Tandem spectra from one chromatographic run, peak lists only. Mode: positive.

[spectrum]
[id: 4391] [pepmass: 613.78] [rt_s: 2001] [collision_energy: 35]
307.47|10000
567.83|5112
603.11|2225
349.42|1932
579.13|1742
283.51|1450
306.28|1411
552.39|1359
593.66|1313
305.35|1276

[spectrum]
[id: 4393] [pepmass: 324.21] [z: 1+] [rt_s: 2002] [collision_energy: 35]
269.10|10000
268.09|3459
307.09|423

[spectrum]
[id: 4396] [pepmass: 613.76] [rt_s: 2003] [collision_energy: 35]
595.14|10000
348.79|7466
305.37|6831
455.18|6621
307.56|6074
605.03|4875
595.88|4341
449.05|4336
473.18|3867
483.95|3738

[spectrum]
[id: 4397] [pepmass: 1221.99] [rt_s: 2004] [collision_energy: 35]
1089.88|10000
1221.95|6504
990.01|4131
977.90|2479
877.94|1497
1091.00|1470
889.84|1245
778.06|984
879.03|921
991.09|761

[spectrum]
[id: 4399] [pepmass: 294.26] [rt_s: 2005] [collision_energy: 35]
248.99|10000
276.10|482
230.93|438

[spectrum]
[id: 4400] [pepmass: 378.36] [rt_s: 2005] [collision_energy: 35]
332.96|10000
360.90|1821
336.84|1580
360.08|1104
315.03|657
307.65|574
297.19|531

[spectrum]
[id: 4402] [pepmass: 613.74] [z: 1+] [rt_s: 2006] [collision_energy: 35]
307.30|10000
306.34|7705
264.90|7500
308.12|6699
566.94|6367
424.18|3794
593.74|3374
568.27|2905
580.10|2812
349.29|2312

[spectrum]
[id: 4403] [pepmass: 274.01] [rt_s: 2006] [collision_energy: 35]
256.01|10000
232.90|6816
162.90|5732
202.93|4746
217.06|4363
255.18|3323
149.13|3000
176.92|2563
184.09|2278
192.08|2108

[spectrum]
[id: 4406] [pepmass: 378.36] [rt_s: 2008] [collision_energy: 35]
333.01|10000
360.72|1833
336.90|1015
307.63|573
359.85|567
192.79|535
144.99|478
315.17|418

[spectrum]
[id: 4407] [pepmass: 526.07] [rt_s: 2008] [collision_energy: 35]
481.13|10000
177.05|7871
367.07|7246
326.90|6602
508.29|5435
460.80|5425
526.42|4446
385.14|3665
480.18|3035
377.59|2749

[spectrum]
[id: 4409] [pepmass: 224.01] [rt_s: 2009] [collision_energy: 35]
182.96|10000
182.36|1552
208.13|1353
205.96|1119
207.28|1096
200.77|906
178.14|776
195.84|586
203.97|500

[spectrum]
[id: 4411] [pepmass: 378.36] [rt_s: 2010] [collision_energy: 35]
333.16|10000
332.46|1108
360.09|997
360.99|996
193.11|634
350.98|591
307.35|499
347.04|479

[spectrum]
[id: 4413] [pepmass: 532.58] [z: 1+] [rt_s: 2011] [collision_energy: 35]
282.29|10000
283.23|1488
496.89|1027
523.09|972
498.88|899
258.43|710
487.36|659
296.30|575
467.80|573
309.37|566

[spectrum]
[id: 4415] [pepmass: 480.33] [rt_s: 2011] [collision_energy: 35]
462.07|10000
435.10|8691
461.34|7744
336.06|7612
294.62|5518
407.48|4673
246.91|4666
463.20|4436
276.57|3521
234.81|3423

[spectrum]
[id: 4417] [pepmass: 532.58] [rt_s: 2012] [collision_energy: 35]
282.32|10000
283.50|2080
515.20|2026
291.06|1771
467.96|1103
364.46|925
434.81|923
336.69|881
475.39|766
491.14|748

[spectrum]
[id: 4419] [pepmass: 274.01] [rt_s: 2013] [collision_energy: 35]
163.05|10000
256.07|5879
255.08|4604
149.08|3828
199.30|3406
147.05|3362
217.25|3152
245.11|3140
177.09|2866
189.14|2866

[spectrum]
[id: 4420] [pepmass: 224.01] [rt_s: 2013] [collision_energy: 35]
182.87|10000
208.07|1564
206.00|847
200.77|688
207.25|619
196.10|600
178.02|467

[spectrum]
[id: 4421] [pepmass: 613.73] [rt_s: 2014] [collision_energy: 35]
306.37|10000
307.30|9224
409.43|7920
397.25|7656
305.44|6323
349.17|6016
455.15|5186
595.23|4932
576.05|4583
532.03|4119

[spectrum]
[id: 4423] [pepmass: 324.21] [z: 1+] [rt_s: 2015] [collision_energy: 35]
268.07|10000

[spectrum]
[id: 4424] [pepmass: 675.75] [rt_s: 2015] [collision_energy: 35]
639.47|10000
612.00|9326
460.49|7759
599.51|5820
647.95|5464
658.10|4170
618.25|3625
656.82|3354
647.34|3047
308.53|2832

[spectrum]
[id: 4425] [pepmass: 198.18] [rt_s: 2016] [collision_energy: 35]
96.85|10000
82.92|9609
68.82|5933
106.95|5825
92.92|5063
120.99|4592
80.80|4551
99.84|4009
94.93|3848
127.97|3420

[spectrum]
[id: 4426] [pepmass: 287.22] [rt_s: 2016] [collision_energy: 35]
269.12|10000
224.99|2524
199.22|2461
177.18|2000
245.91|1718
203.04|1647
149.06|1569
227.04|1427
241.11|1265
245.05|1215

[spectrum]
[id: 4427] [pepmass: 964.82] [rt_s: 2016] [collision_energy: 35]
918.80|10000
964.65|7495

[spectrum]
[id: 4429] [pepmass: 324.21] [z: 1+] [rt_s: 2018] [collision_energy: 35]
268.15|10000

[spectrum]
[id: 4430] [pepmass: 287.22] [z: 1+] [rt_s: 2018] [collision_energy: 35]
269.23|10000
227.15|1959
149.03|1674
231.07|1489
199.07|1355
187.04|1334
245.14|1194
224.93|1005
170.14|814
259.23|787

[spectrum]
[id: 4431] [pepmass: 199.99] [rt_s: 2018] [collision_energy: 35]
158.91|10000
182.01|635

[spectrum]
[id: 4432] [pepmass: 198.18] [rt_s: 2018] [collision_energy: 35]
96.97|10000
82.90|8413
121.01|6182
106.97|5181
110.92|4854
68.83|4768
99.96|3979
80.87|3850
128.01|3594
95.01|3589

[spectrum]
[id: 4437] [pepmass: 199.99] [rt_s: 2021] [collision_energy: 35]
158.91|10000
181.98|634

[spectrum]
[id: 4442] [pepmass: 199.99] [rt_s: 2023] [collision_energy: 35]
158.92|10000
181.85|592

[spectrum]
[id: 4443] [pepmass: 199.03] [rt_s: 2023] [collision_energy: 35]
157.97|10000
82.83|8682
96.90|8335
110.99|7104
180.92|6313
106.89|5156
68.94|4907
94.83|4443
120.97|4080
80.94|3511

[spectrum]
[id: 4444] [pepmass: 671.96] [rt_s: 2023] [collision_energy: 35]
300.22|10000
334.79|7456
463.18|6631
392.24|5757
627.04|5757
657.43|5620
221.28|5332
309.24|4778
396.90|4604
653.95|4548

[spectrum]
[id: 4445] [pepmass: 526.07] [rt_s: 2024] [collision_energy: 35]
366.73|10000
427.96|7119
511.72|4895
480.97|4236
509.41|3855
477.96|2532
385.00|2441
494.89|2220
296.98|2214
502.88|2141

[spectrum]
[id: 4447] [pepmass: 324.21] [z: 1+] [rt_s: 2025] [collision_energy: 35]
269.11|10000
268.09|3113

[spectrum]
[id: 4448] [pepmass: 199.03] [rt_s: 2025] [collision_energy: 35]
82.88|10000
97.04|9321
158.02|8525
110.99|7695
106.96|6030
181.09|6021
80.90|5718
68.88|5259
94.94|5020
114.00|4910

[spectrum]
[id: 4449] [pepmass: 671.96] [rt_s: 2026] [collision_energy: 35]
407.24|10000
643.30|8838
284.21|7886
653.58|6611
625.21|6523
457.67|4951
267.28|4492
654.45|4487
393.28|2844
308.83|2842

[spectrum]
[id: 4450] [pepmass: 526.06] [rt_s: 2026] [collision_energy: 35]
508.88|10000
177.06|7188
484.82|5718
463.37|5083
327.36|4885
239.32|4792
386.85|3533
385.22|3459
508.08|3281
328.44|2966

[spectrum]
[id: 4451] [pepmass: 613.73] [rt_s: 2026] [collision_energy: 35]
305.72|10000
595.01|6724
306.92|6377
570.10|4792
265.19|4622
567.45|3345
454.59|3230
613.74|2690
595.97|2510
397.19|2191

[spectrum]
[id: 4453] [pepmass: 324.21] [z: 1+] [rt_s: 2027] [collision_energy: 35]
269.13|10000
268.20|4136
307.11|635

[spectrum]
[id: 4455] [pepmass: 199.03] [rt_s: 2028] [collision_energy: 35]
110.96|10000
82.83|9438
96.97|6865
106.84|5381
68.88|5127
94.93|5073
92.95|4993
181.03|4712
157.95|4607
80.88|3445

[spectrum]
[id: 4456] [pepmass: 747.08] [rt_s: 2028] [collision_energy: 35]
723.62|10000
729.09|6074
711.63|3765
242.11|3220
561.64|3042
747.10|2793
548.40|2382
730.49|2158
499.01|2114
563.66|2040

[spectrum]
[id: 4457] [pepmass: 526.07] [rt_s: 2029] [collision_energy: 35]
507.33|10000
327.32|6851
367.00|6685
385.05|6685
427.08|6616
481.57|4717
265.15|4089
465.15|3894
482.60|3281
414.19|2622

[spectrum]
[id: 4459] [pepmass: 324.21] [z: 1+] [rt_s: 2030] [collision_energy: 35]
269.15|10000
268.11|3279
307.07|416

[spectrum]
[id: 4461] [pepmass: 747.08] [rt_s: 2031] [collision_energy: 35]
567.38|10000
728.81|8252
548.52|6265
666.05|6201
711.04|5977
700.60|4036
708.74|3909
582.89|3867
561.49|3450
653.84|3438

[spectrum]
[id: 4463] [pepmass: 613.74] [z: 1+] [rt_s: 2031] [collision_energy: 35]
307.38|10000
415.26|9185
590.54|7944
263.04|5688
455.08|5664
577.52|5469
569.38|5415
613.82|5366
596.41|5098
306.49|4258

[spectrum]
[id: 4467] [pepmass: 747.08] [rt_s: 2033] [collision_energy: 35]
549.28|10000
729.32|9844
672.45|9471
700.59|7327
587.92|6273
590.63|6188
499.27|5190
547.07|4505
410.98|3380

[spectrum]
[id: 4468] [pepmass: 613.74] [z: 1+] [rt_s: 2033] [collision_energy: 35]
307.41|10000
455.30|5669
305.37|4626
596.12|3381
397.46|2683
577.81|2563
349.46|2500
415.32|1910
506.67|1865
472.85|1792

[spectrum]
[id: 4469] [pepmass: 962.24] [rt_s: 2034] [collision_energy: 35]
951.55|10000

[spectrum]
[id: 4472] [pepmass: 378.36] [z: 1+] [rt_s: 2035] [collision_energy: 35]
333.07|10000
360.31|844
361.16|706
249.18|608
336.84|586
289.22|493

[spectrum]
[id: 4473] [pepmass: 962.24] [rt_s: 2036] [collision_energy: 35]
945.43|10000
822.33|8218
915.66|6787

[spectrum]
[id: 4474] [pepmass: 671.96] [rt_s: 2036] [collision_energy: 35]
653.80|10000
445.85|4692
455.18|4092
278.90|3604
265.33|2908
635.50|1864
300.88|1769
628.18|1578
567.11|1572
473.11|1261

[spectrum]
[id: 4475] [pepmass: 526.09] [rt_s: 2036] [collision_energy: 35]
367.03|10000
489.83|8647
309.09|7725
508.13|7603
509.06|4451
462.43|4070
485.17|3975
511.86|2837
480.97|2625
484.34|2578

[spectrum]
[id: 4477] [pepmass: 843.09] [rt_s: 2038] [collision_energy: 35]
815.02|10000
823.66|7534
396.29|3679
511.37|3101
824.58|2583
826.63|2408
660.45|2272
822.29|2134

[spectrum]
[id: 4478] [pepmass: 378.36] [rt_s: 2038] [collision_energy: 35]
333.23|10000
332.62|1382
359.88|1260
337.15|933
360.66|811
193.12|587
361.42|523
308.14|456

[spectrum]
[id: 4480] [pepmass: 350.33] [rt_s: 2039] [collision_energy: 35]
305.21|10000
333.08|5010
164.97|2886
304.53|2312
286.81|2063
332.15|1975
322.45|1676
323.18|1656
309.00|1193
339.15|1000

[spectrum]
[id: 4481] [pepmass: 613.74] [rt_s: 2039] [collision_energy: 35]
595.38|10000
307.40|7856
349.46|6362
306.56|6079
455.25|5249
608.50|4685
305.16|2286
308.45|2271
413.43|2157
567.32|2030

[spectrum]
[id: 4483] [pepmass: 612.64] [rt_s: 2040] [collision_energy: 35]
305.31|10000
444.89|2925
516.20|2598
455.85|2198
594.24|2104
595.01|1981
307.76|1555
569.40|1448
367.95|1335
508.58|1272

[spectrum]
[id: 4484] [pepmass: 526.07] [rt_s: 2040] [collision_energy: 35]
366.92|10000
385.22|8027
327.31|6196
341.11|5811
508.57|5786
507.29|3889
480.44|3513
509.30|3464
221.11|3381
369.29|2854

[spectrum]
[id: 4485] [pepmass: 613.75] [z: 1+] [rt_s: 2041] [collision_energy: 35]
455.32|10000
307.39|9790
265.22|7900
596.17|6348
189.21|4839
567.50|3584
396.95|3582
411.69|3025
349.38|2590
578.02|2583

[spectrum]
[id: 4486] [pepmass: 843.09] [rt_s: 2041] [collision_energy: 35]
751.81|10000
842.88|6147
832.42|1782

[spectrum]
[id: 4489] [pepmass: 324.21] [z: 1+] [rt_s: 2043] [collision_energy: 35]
268.09|10000

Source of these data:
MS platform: LTQ-FT (Thermo Fisher Scientific)
Sample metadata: a blank or control run
Study: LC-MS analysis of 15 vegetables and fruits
